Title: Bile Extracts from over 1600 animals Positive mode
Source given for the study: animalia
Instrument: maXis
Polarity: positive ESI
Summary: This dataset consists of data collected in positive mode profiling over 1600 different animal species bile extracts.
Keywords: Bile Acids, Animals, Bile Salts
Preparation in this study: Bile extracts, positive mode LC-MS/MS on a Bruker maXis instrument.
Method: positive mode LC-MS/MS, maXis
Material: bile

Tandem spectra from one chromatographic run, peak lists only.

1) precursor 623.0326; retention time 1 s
{"m_z": [540.0065, 623.0335, 477.9898, 558.0206, 475.9943, 393.9719, 455.9832, 413.9799, 415.9718, 331.9531, 541.0048, 289.9436, 351.9604, 457.9811, 291.9413, 373.9638, 559.0234, 391.9799, 269.9383, 125.9959, 333.9507, 353.9589],
 "int": [999, 945, 480, 373, 233, 227, 201, 163, 156, 148, 122, 109, 98, 68, 54, 52, 46, 43, 41, 40, 40, 40]}

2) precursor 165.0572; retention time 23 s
{"m_z": [120.0845, 103.0586, 95.0507, 121.0859, 123.0419, 118.0669, 120.0379, 104.0589, 136.0482, 120.0003, 115.9213, 119.0765, 121.0671, 106.0448, 133.0123],
 "int": [999, 849, 116, 64, 57, 41, 41, 40, 39, 32, 31, 31, 25, 24, 24]}

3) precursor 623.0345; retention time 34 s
{"m_z": [540.0066, 623.0314, 477.9877, 558.0187, 393.9713, 475.9932, 455.9822, 413.9767, 415.9717, 331.9520, 541.0022, 351.9648, 457.9830, 395.9657, 329.9553, 269.9394, 478.9902, 289.9496, 353.9589, 373.9697, 291.9357, 287.9435],
 "int": [999, 886, 450, 368, 324, 282, 202, 182, 172, 132, 113, 89, 75, 75, 65, 64, 64, 63, 58, 56, 55, 52]}

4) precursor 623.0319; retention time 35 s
{"m_z": [540.0048, 623.0302, 477.9870, 558.0157, 475.9969, 393.9680, 455.9870, 413.9751, 415.9669, 331.9542, 541.0118, 351.9621, 289.9395, 353.9574, 333.9504, 373.9643, 395.9690, 125.9942, 457.9846, 478.9772, 559.0186, 290.9275],
 "int": [999, 897, 431, 392, 246, 244, 243, 175, 144, 130, 127, 111, 72, 68, 63, 61, 60, 54, 52, 52, 51, 46]}

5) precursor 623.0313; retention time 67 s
{"m_z": [540.0051, 623.0316, 477.9892, 558.0181, 455.9847, 475.9929, 393.9696, 413.9765, 331.9528, 415.9726, 541.0065, 351.9580, 289.9434, 457.9804, 478.9893, 373.9642, 287.9463, 395.9668, 269.9413, 291.9370, 353.9566, 333.9487],
 "int": [999, 897, 409, 344, 267, 246, 244, 182, 156, 147, 101, 93, 93, 74, 66, 56, 56, 56, 55, 52, 47, 46]}

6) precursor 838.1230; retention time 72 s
{"m_z": [622.0238, 217.1001, 144.0785, 623.0235, 644.0128, 145.0795, 685.8192, 732.5029, 218.1055, 569.4739, 256.0802],
 "int": [999, 423, 256, 128, 75, 72, 61, 61, 58, 55, 54]}

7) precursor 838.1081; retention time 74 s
{"m_z": [622.0274, 144.0856, 217.0975, 622.9887, 218.0952, 621.9456, 539.9940, 145.0909, 621.8701, 372.0785, 622.2064, 624.0544, 258.0197, 644.0261, 188.0846, 173.1080, 241.0134, 237.1106, 622.9097],
 "int": [999, 552, 412, 112, 104, 103, 71, 69, 68, 61, 54, 54, 53, 53, 51, 50, 47, 45, 43]}

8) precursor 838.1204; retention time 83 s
{"m_z": [622.0282, 144.0811, 217.1002, 623.0123, 623.0321, 218.0961, 621.8961, 622.9620, 420.9791, 219.0299, 621.6145, 145.0764, 359.2533, 551.0229, 239.0513, 356.0422],
 "int": [999, 293, 269, 94, 91, 80, 77, 42, 36, 34, 32, 31, 29, 29, 28, 28]}

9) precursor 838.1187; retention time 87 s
{"m_z": [622.0293, 217.0993, 144.0822, 623.0225, 218.1037, 539.9954, 621.8913, 145.0825, 624.0193, 144.0464, 643.9876, 217.0641, 415.9506, 188.9547, 249.1021, 430.9431],
 "int": [999, 262, 256, 159, 86, 57, 52, 41, 38, 38, 34, 33, 31, 25, 25, 25]}

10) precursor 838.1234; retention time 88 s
{"m_z": [622.0306, 144.0837, 217.0968, 623.0302, 145.0915, 218.0990, 621.8779, 188.0688, 539.9783, 622.9220, 475.9815, 217.0358, 540.0145, 171.1014, 750.0422, 644.0278],
 "int": [999, 284, 265, 164, 60, 42, 34, 33, 28, 27, 26, 26, 26, 25, 24, 24]}

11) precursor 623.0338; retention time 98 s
{"m_z": [540.0056, 623.0317, 477.9908, 558.0167, 393.9686, 475.9958, 455.9890, 413.9752, 415.9761, 541.0108, 331.9509, 289.9454, 351.9599, 457.9810, 353.9528, 291.9384, 269.9402, 373.9640, 411.9791, 287.9462, 247.9365, 391.9698],
 "int": [999, 797, 368, 302, 208, 205, 196, 164, 144, 122, 106, 91, 84, 70, 60, 59, 59, 46, 45, 43, 41, 40]}

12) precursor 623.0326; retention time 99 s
{"m_z": [540.0056, 623.0312, 477.9873, 558.0161, 393.9685, 475.9939, 455.9864, 413.9757, 415.9700, 331.9538, 541.0121, 351.9608, 457.9840, 289.9407, 559.0225, 291.9395, 287.9516, 373.9685, 125.9949, 395.9677, 329.9581, 478.9915],
 "int": [999, 860, 378, 360, 237, 226, 188, 153, 152, 151, 123, 108, 88, 73, 67, 59, 56, 52, 49, 48, 48, 45]}

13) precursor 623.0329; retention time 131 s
{"m_z": [540.0068, 623.0314, 477.9885, 558.0180, 393.9717, 455.9871, 475.9946, 413.9729, 415.9757, 331.9533, 541.0104, 351.9592, 395.9644, 291.9426, 289.9403, 457.9888, 478.9815, 353.9626, 290.9305, 333.9492, 287.9486, 373.9650],
 "int": [999, 933, 417, 360, 264, 227, 219, 194, 163, 150, 146, 93, 74, 67, 67, 64, 63, 59, 56, 50, 48, 47]}

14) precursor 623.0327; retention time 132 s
{"m_z": [540.0064, 623.0333, 477.9885, 558.0169, 393.9719, 475.9943, 455.9864, 331.9514, 415.9682, 413.9778, 541.0073, 351.9568, 289.9386, 353.9556, 269.9363, 395.9699, 373.9595, 290.9301, 125.9945, 457.9851, 329.9550, 287.9517],
 "int": [999, 828, 456, 358, 306, 263, 189, 167, 162, 151, 109, 71, 66, 66, 62, 61, 59, 59, 53, 51, 48, 47]}

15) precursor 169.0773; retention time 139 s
{"m_z": [169.0782, 115.0566, 142.0613, 103.0579, 160.0751],
 "int": [999, 280, 69, 45, 41]}

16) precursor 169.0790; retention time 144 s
{"m_z": [169.0785, 115.0592, 142.0659, 116.0588, 146.0688],
 "int": [999, 139, 39, 35, 25]}

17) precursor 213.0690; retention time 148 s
{"m_z": [185.0732, 213.0678, 186.0754, 167.0591, 211.1449, 204.9565, 140.0451, 147.1089, 194.9503],
 "int": [999, 389, 168, 159, 92, 71, 65, 62, 53]}

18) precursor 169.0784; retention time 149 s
{"m_z": [169.0777, 115.0569, 142.0654, 143.0721, 116.0504, 160.0691, 167.0525, 135.0451],
 "int": [999, 161, 50, 18, 16, 12, 11, 10]}

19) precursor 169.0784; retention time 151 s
{"m_z": [169.0782, 115.0575, 142.0655, 116.0518, 141.0567, 143.0729, 113.0371, 118.0673, 140.0524, 152.0484],
 "int": [999, 162, 61, 21, 17, 13, 9, 9, 8, 8]}

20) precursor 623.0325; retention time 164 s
{"m_z": [540.0065, 623.0336, 477.9906, 558.0160, 393.9684, 475.9909, 455.9873, 415.9707, 413.9742, 541.0128, 331.9541, 351.9562, 289.9451, 457.9838, 478.9782, 395.9662, 353.9533, 373.9682, 559.0197, 391.9792, 269.9396, 245.9382],
 "int": [999, 907, 521, 354, 267, 238, 227, 209, 168, 126, 126, 102, 75, 74, 68, 65, 63, 56, 56, 51, 48, 46]}

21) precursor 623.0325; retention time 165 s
{"m_z": [540.0060, 623.0298, 477.9910, 558.0180, 393.9702, 455.9871, 475.9933, 413.9742, 415.9676, 331.9542, 541.0079, 289.9447, 351.9586, 457.9857, 559.0208, 353.9544, 478.9893, 287.9479, 373.9603, 125.9939, 290.9269, 245.9381],
 "int": [999, 971, 460, 428, 259, 249, 245, 190, 181, 142, 130, 107, 107, 88, 70, 66, 64, 64, 58, 54, 53, 51]}

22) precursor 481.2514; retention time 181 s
{"m_z": [481.2577, 120.0850, 335.1552, 209.1042, 320.1094, 181.1345, 207.1618, 278.1408, 323.0879, 308.1563, 225.0358, 237.0604, 479.2413, 301.1117, 220.0359, 315.1187, 303.1732, 184.0695, 313.0757, 102.0635, 163.0511, 354.1410],
 "int": [999, 102, 74, 73, 62, 62, 61, 61, 59, 57, 57, 57, 57, 55, 54, 54, 54, 53, 53, 51, 51, 51]}

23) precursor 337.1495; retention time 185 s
{"m_z": [153.0432, 258.1217, 319.1396, 140.0505, 276.1178, 136.0648, 331.2129, 204.1267, 154.0322, 116.0775, 148.0658, 108.0516, 302.1095, 321.0979, 122.0986, 320.1397, 165.0434, 178.0471, 130.9977, 141.0585, 304.1579, 120.0868],
 "int": [999, 147, 123, 121, 106, 97, 95, 94, 85, 78, 75, 74, 71, 69, 68, 68, 63, 63, 61, 61, 61, 59]}

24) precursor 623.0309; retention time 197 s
{"m_z": [540.0050, 623.0341, 558.0164, 477.9912, 475.9943, 393.9683, 455.9892, 413.9754, 541.0103, 415.9728, 331.9548, 351.9591, 289.9398, 269.9377, 291.9434, 373.9670, 290.9261, 287.9482, 457.9815, 353.9578, 478.9887, 395.9658],
 "int": [999, 940, 371, 369, 278, 229, 191, 176, 154, 150, 140, 89, 83, 79, 70, 64, 60, 59, 53, 53, 51, 50]}

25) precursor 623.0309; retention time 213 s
{"m_z": [540.0081, 623.0315, 477.9889, 558.0175, 393.9685, 475.9928, 455.9875, 413.9760, 415.9743, 541.0067, 331.9511, 351.9593, 289.9445, 457.9866, 395.9695, 287.9501, 353.9545, 329.9534, 269.9381, 478.9860, 333.9504, 311.9453],
 "int": [999, 926, 374, 340, 226, 225, 196, 163, 122, 112, 105, 103, 87, 76, 53, 49, 46, 46, 45, 45, 44, 43]}

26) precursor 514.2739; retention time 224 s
{"m_z": [462.2658, 208.0686, 337.2492, 126.0256, 199.1480, 463.2743, 161.1362, 185.1334, 319.2417, 145.1055, 121.0991, 229.1585, 213.1451, 354.1724, 355.2726, 211.1514, 263.1782, 159.1127, 255.1764, 227.1455, 300.1209, 241.1917],
 "int": [999, 619, 519, 363, 311, 264, 259, 235, 222, 216, 155, 136, 130, 128, 121, 119, 118, 116, 116, 115, 115, 112]}

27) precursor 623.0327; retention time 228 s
{"m_z": [623.0319, 540.0036, 477.9895, 558.0159, 393.9712, 475.9957, 455.9879, 331.9550, 415.9720, 413.9784, 351.9589, 541.0085, 457.9803, 289.9436, 329.9550, 269.9382, 478.9919, 287.9508, 373.9598, 333.9456, 353.9556, 395.9636],
 "int": [999, 968, 501, 423, 293, 254, 192, 144, 132, 132, 121, 117, 79, 77, 70, 66, 60, 58, 58, 57, 53, 53]}

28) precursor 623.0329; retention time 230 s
{"m_z": [540.0064, 623.0334, 477.9905, 558.0178, 475.9933, 393.9714, 455.9843, 415.9725, 413.9732, 331.9511, 541.0080, 351.9578, 289.9404, 329.9563, 457.9856, 290.9282, 353.9549, 311.9489, 478.9817, 291.9429, 269.9373, 411.9842],
 "int": [999, 746, 385, 278, 246, 241, 178, 143, 126, 119, 107, 98, 71, 61, 61, 55, 51, 50, 50, 48, 45, 43]}

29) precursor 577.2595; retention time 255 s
{"m_z": [554.2425, 536.2347, 537.2346, 538.2459, 518.2245, 555.2452, 572.2673, 556.2369, 572.2432, 500.1881, 554.1139, 552.2333, 261.1010, 253.9965, 271.9946, 235.1230, 337.1087, 519.2275, 133.0634, 574.2686, 572.1931, 168.9597],
 "int": [999, 787, 242, 218, 203, 192, 192, 161, 156, 148, 97, 94, 90, 88, 87, 84, 79, 73, 71, 68, 61, 60]}

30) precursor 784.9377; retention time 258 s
{"m_z": [538.2806, 462.2659, 516.3000, 539.2836, 463.2716, 337.2533, 520.2656, 498.2881, 480.2764, 208.0653, 517.2988, 502.2601, 413.2615, 540.2839, 464.2737, 499.2947, 338.2593, 431.2797, 148.0068, 521.2725, 481.2828, 484.2415],
 "int": [999, 947, 340, 312, 266, 214, 202, 189, 175, 170, 124, 101, 101, 97, 94, 77, 73, 72, 69, 59, 45, 45]}

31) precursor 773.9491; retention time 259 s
{"m_z": [462.2661, 516.2996, 337.2516, 463.2692, 498.2887, 208.0653, 480.2778, 517.2998, 464.2670, 338.2554, 481.2807, 499.2899, 518.3029, 126.0251, 209.0688],
 "int": [999, 420, 310, 292, 252, 216, 152, 117, 86, 76, 61, 56, 38, 24, 20]}

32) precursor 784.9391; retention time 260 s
{"m_z": [538.2807, 462.2675, 516.2964, 463.2686, 208.0658, 539.2820, 337.2535, 517.2995, 480.2742, 520.2704, 498.2822, 148.0050, 413.2634, 464.2658, 540.2739, 502.2618, 499.2946, 431.2733, 521.2780, 338.2580, 395.2572, 481.2831],
 "int": [999, 903, 334, 294, 273, 262, 222, 178, 177, 177, 163, 116, 100, 96, 94, 88, 82, 77, 67, 54, 50, 49]}

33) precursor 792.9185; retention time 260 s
{"m_z": [462.2673, 463.2640, 538.2804, 337.2537, 208.0653, 516.2966, 498.2893, 480.2783, 560.2643, 538.2387, 500.2143, 518.2313, 520.2678, 464.2587, 499.2912, 517.2983, 539.2861, 501.2135, 338.2557, 481.2866, 516.2440, 413.2652],
 "int": [999, 274, 263, 257, 228, 189, 164, 141, 128, 117, 116, 85, 75, 68, 67, 67, 60, 53, 48, 42, 42, 36]}

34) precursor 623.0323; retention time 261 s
{"m_z": [540.0051, 623.0327, 477.9895, 558.0182, 475.9917, 393.9683, 455.9893, 415.9709, 331.9557, 413.9754, 541.0068, 351.9616, 353.9584, 289.9424, 478.9857, 287.9488, 291.9411, 333.9504, 457.9811, 269.9400, 559.0276, 274.9317],
 "int": [999, 976, 400, 369, 238, 220, 209, 172, 145, 145, 131, 104, 77, 74, 63, 62, 57, 56, 54, 50, 49, 48]}

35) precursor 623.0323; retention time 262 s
{"m_z": [540.0065, 623.0320, 477.9881, 558.0156, 393.9710, 455.9868, 475.9973, 415.9738, 413.9782, 331.9571, 541.0028, 351.9600, 289.9451, 457.9804, 287.9517, 353.9533, 478.9915, 290.9303, 125.9958, 291.9381, 333.9539, 329.9575],
 "int": [999, 911, 440, 375, 264, 236, 199, 171, 149, 146, 129, 91, 89, 89, 80, 60, 60, 60, 57, 51, 50, 48]}

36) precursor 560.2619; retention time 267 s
{"m_z": [560.2626, 385.2834, 524.2516, 402.0651, 387.3075, 299.1932, 183.1623, 524.2298, 120.0898, 506.2802, 163.1537, 283.2088, 348.2524, 392.0974, 489.1706, 95.0527, 323.1902, 350.2687, 359.2315],
 "int": [999, 191, 75, 61, 60, 58, 53, 53, 50, 50, 48, 48, 45, 45, 45, 43, 43, 43, 42]}

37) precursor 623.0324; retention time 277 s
{"m_z": [540.0051, 623.0311, 477.9883, 558.0160, 393.9719, 475.9934, 455.9870, 415.9714, 413.9744, 541.0068, 331.9521, 351.9597, 289.9441, 457.9810, 287.9498, 478.9856, 291.9423, 290.9279, 395.9670, 373.9641, 353.9539, 329.9600],
 "int": [999, 938, 381, 359, 230, 218, 206, 155, 153, 126, 115, 87, 77, 66, 59, 57, 54, 53, 51, 48, 47, 46]}

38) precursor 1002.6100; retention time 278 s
{"m_z": [464.2812, 465.2842, 482.2912, 466.2831, 483.2942, 339.2674, 500.3011],
 "int": [999, 325, 134, 100, 43, 27, 27]}

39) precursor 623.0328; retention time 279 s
{"m_z": [540.0054, 623.0311, 477.9896, 558.0186, 475.9955, 393.9702, 455.9871, 415.9723, 413.9786, 541.0112, 331.9536, 351.9591, 289.9445, 457.9816, 353.9545, 287.9464, 373.9659, 311.9489, 290.9296, 478.9909, 333.9482, 329.9583],
 "int": [999, 937, 437, 329, 285, 255, 216, 161, 160, 144, 133, 118, 90, 66, 59, 57, 56, 54, 53, 52, 52, 50]}

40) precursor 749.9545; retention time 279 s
{"m_z": [464.2799, 465.2852, 482.2931, 466.2822, 339.2712, 483.2949, 201.1641, 467.2836, 208.0665],
 "int": [999, 318, 114, 84, 45, 42, 22, 21, 20]}

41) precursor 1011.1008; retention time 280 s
{"m_z": [464.2826, 522.2849, 482.2922, 523.2856, 465.2838, 483.2985, 500.3015, 504.2772, 466.2886, 524.2870, 516.3035, 999.5826, 1000.6080, 501.2999, 505.2712, 462.2670, 525.2977, 486.2611, 1001.6183, 498.2844, 467.2831, 502.3052],
 "int": [999, 892, 423, 294, 287, 146, 133, 103, 85, 75, 68, 61, 57, 41, 31, 30, 30, 28, 28, 28, 27, 27]}

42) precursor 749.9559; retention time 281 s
{"m_z": [464.2817, 465.2859, 482.2915, 466.2788, 339.2713, 483.2956, 208.0686, 500.3028, 201.1662, 467.2888],
 "int": [999, 275, 122, 96, 46, 29, 28, 24, 24, 20]}

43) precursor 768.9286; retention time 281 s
{"m_z": [464.2839, 465.2855, 522.2880, 504.2763, 502.2303, 466.2707, 486.2636, 482.2849, 339.2585, 208.0710, 321.2555, 201.1689, 215.1815, 502.1701, 465.1939, 520.2570, 487.2581, 524.2946, 340.2775, 505.2790, 523.2892],
 "int": [999, 316, 207, 85, 83, 75, 68, 57, 54, 42, 30, 28, 27, 27, 27, 27, 26, 24, 23, 21, 20]}

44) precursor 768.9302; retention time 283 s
{"m_z": [464.2835, 465.2838, 522.2861, 504.2777, 482.2950, 466.2868, 502.2309, 486.2659, 208.0642, 339.2579, 544.2673, 126.0203, 523.2772, 295.2418, 466.2466, 464.1636, 382.1931, 522.2058, 484.2989, 161.1349, 504.1989, 538.2365],
 "int": [999, 293, 197, 125, 122, 100, 95, 83, 65, 56, 52, 49, 44, 33, 31, 30, 30, 28, 27, 27, 27, 26]}

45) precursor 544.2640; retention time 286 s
{"m_z": [544.2686, 542.2449, 526.2380, 506.2095, 527.2697, 540.2600, 247.1074, 541.2370, 98.1003, 259.1646, 494.0091, 163.1386, 358.7732, 400.1187, 148.0036, 510.2034, 137.0518, 285.1740, 508.1790],
 "int": [999, 100, 47, 42, 38, 36, 32, 30, 28, 28, 28, 28, 26, 26, 26, 25, 24, 24, 24]}

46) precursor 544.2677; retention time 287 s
{"m_z": [544.2694, 526.2421, 542.2460, 365.2195, 508.2434, 541.2750, 538.2090, 215.1775, 322.2566, 540.7548, 539.2291, 527.2694, 237.1584, 246.1517, 537.2165, 96.0854, 219.1204],
 "int": [999, 94, 94, 35, 33, 32, 32, 32, 31, 31, 30, 28, 27, 27, 27, 27, 26]}

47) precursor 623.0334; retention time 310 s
{"m_z": [540.0038, 623.0339, 558.0173, 477.9875, 475.9936, 393.9695, 455.9881, 413.9753, 415.9717, 331.9521, 541.0145, 351.9579, 289.9427, 353.9594, 125.9944, 457.9810, 269.9384, 395.9661, 291.9406, 373.9640, 287.9500, 329.9477],
 "int": [999, 876, 412, 334, 262, 234, 189, 169, 128, 126, 120, 107, 82, 77, 70, 58, 57, 57, 54, 52, 51, 50]}

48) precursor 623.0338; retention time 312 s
{"m_z": [540.0059, 623.0345, 477.9872, 558.0137, 393.9719, 455.9879, 475.9962, 413.9788, 415.9713, 331.9543, 541.0057, 351.9622, 457.9838, 478.9885, 353.9544, 289.9419, 395.9688, 329.9628, 287.9409, 559.0203, 291.9406, 411.9819],
 "int": [999, 865, 378, 352, 254, 235, 233, 181, 165, 129, 110, 77, 68, 66, 64, 61, 58, 56, 55, 55, 54, 52]}

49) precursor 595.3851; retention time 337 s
{"m_z": [367.3338, 215.1817, 255.2109, 203.1824, 141.0195, 257.2264, 368.3392, 365.3183, 201.1683, 229.1965, 385.3403, 109.1050, 217.1951, 285.2593, 161.1364, 189.1629, 149.1363, 213.1666, 241.1946, 135.1171, 256.2138, 187.1491],
 "int": [999, 417, 343, 250, 246, 213, 206, 164, 163, 130, 125, 125, 111, 106, 101, 93, 90, 90, 87, 86, 84, 81]}

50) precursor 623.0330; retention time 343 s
{"m_z": [540.0070, 623.0311, 477.9914, 558.0159, 393.9696, 475.9924, 455.9901, 413.9757, 415.9755, 541.0115, 331.9565, 351.9556, 289.9447, 478.9927, 457.9871, 559.0174, 353.9491, 290.9233, 269.9394, 291.9372, 395.9691, 602.0175],
 "int": [999, 999, 525, 377, 346, 318, 235, 184, 155, 137, 124, 99, 81, 79, 78, 74, 66, 66, 60, 60, 59, 58]}

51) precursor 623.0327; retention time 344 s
{"m_z": [540.0070, 623.0330, 477.9890, 558.0184, 393.9689, 475.9947, 455.9884, 413.9765, 415.9736, 541.0053, 331.9521, 351.9538, 478.9851, 457.9807, 353.9567, 289.9417, 269.9385, 287.9470, 333.9459, 559.0088, 290.9305, 291.9505],
 "int": [999, 795, 414, 318, 241, 232, 199, 193, 146, 136, 136, 103, 77, 72, 64, 61, 56, 54, 52, 52, 49, 48]}

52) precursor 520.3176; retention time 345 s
{"m_z": [184.0767, 104.1071, 126.0289, 395.2948, 148.0029, 259.2085, 251.1667, 107.0889, 520.3118, 486.2676, 149.1344, 161.0970, 285.2195, 159.1235, 264.2629, 185.0716, 187.1439, 502.3320, 173.1323, 195.0893, 176.1151, 297.2223],
 "int": [999, 126, 112, 110, 70, 66, 65, 62, 59, 58, 57, 57, 57, 57, 55, 55, 55, 49, 47, 47, 46, 45]}

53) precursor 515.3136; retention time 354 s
{"m_z": [459.2462, 104.1109, 313.2740, 146.9848, 460.2474, 478.3317, 240.1008, 216.9804, 479.3208, 184.0737, 459.1330, 334.9585, 496.3462, 478.2602, 415.2137, 515.3082, 449.1994],
 "int": [999, 449, 178, 174, 95, 88, 46, 34, 34, 31, 29, 26, 24, 22, 22, 21, 21]}

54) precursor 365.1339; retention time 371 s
{"m_z": [365.1299, 105.0043, 243.1018, 105.0400, 106.0041, 131.0803, 193.0721, 175.1476, 101.0590, 117.0664, 243.0731, 208.1763, 191.1135, 293.1017, 165.1266, 150.1201, 149.0156],
 "int": [999, 114, 107, 96, 92, 87, 85, 82, 70, 70, 62, 61, 60, 58, 57, 54, 53]}

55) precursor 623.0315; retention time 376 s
{"m_z": [540.0042, 623.0315, 558.0139, 477.9886, 393.9702, 475.9927, 455.9859, 415.9713, 541.0056, 413.9755, 331.9582, 457.9783, 351.9624, 287.9412, 289.9379, 478.9793, 333.9496, 395.9702, 291.9393, 309.9529, 353.9529, 311.9511],
 "int": [999, 812, 373, 320, 298, 238, 184, 179, 142, 120, 112, 78, 76, 73, 64, 61, 58, 57, 57, 50, 50, 49]}

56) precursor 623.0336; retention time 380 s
{"m_z": [540.0046, 623.0335, 477.9917, 558.0163, 475.9959, 393.9720, 455.9905, 413.9763, 415.9703, 331.9529, 541.0032, 289.9459, 457.9822, 287.9511, 373.9631, 351.9612, 204.9776, 290.9305, 311.9510, 353.9543, 269.9332, 395.9634],
 "int": [999, 888, 342, 298, 280, 245, 182, 161, 146, 136, 125, 90, 69, 65, 62, 61, 56, 52, 51, 51, 47, 45]}

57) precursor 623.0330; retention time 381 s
{"m_z": [540.0078, 623.0320, 477.9897, 558.0184, 455.9864, 393.9709, 413.9785, 475.9848, 415.9735, 331.9530, 541.0090, 351.9613, 457.9804, 353.9612, 290.9303, 289.9461, 291.9367, 395.9715, 478.9834, 309.9545, 352.9360, 226.9747],
 "int": [999, 840, 403, 328, 240, 224, 196, 164, 141, 136, 82, 81, 75, 71, 67, 64, 59, 59, 53, 53, 46, 45]}

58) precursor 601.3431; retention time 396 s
{"m_z": [341.3040, 342.3040, 155.0123, 184.0771, 267.2634, 217.0334, 199.0247, 173.0232, 98.9902, 261.0443, 342.2377, 335.0588, 147.1210, 95.0861, 261.0229, 473.2996, 145.0513, 312.2884, 367.3356, 343.3205, 159.1276],
 "int": [999, 184, 172, 73, 55, 53, 50, 47, 46, 30, 30, 29, 27, 25, 24, 24, 24, 23, 23, 22, 22]}

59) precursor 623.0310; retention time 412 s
{"m_z": [540.0065, 623.0320, 558.0157, 477.9873, 475.9905, 393.9707, 455.9879, 413.9727, 415.9756, 331.9552, 541.0125, 351.9605, 478.9858, 457.9767, 289.9439, 353.9562, 373.9636, 269.9229, 290.9300, 247.9314, 395.9553, 125.9957],
 "int": [999, 766, 314, 274, 252, 241, 212, 172, 145, 126, 103, 82, 75, 73, 69, 63, 54, 53, 52, 50, 50, 49]}

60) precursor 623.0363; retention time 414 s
{"m_z": [540.0066, 623.0323, 477.9879, 558.0188, 393.9691, 455.9860, 413.9758, 475.9930, 415.9736, 331.9518, 289.9456, 541.0120, 351.9537, 457.9887, 291.9472, 269.9386, 247.9354, 559.0176, 353.9540, 478.9840, 245.9342, 349.9616],
 "int": [999, 945, 431, 392, 282, 250, 228, 202, 172, 140, 115, 108, 93, 69, 69, 67, 64, 62, 60, 54, 54, 54]}

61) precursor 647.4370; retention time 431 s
{"m_z": [343.1926, 361.2101, 367.1958, 344.2022, 184.0628, 345.2112, 645.3995, 325.2047, 344.1718, 647.4291, 319.1472, 362.2063, 645.4343, 209.1445, 343.1092, 349.2039, 368.1982, 291.1089, 264.2599, 384.2290, 385.0981, 140.0698],
 "int": [999, 407, 310, 188, 123, 117, 79, 78, 77, 76, 69, 69, 61, 61, 61, 61, 58, 57, 56, 55, 54, 52]}

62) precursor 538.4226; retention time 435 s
{"m_z": [104.1114, 184.0731, 538.4191, 125.0034, 95.0945, 225.0159, 369.1890, 124.9745, 185.0797, 337.2287, 104.0781, 323.1773, 357.3067, 95.0709, 463.2066, 152.0882],
 "int": [999, 863, 334, 178, 72, 67, 63, 61, 58, 57, 53, 52, 51, 50, 50, 48]}

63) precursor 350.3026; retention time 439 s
{"m_z": [184.0742, 264.2712, 265.2697, 289.1367, 98.9908, 234.8993, 185.0748, 333.1947, 184.0077, 317.2769, 147.1156, 237.0543, 104.1080],
 "int": [999, 478, 100, 74, 63, 63, 62, 58, 57, 57, 56, 56, 55]}
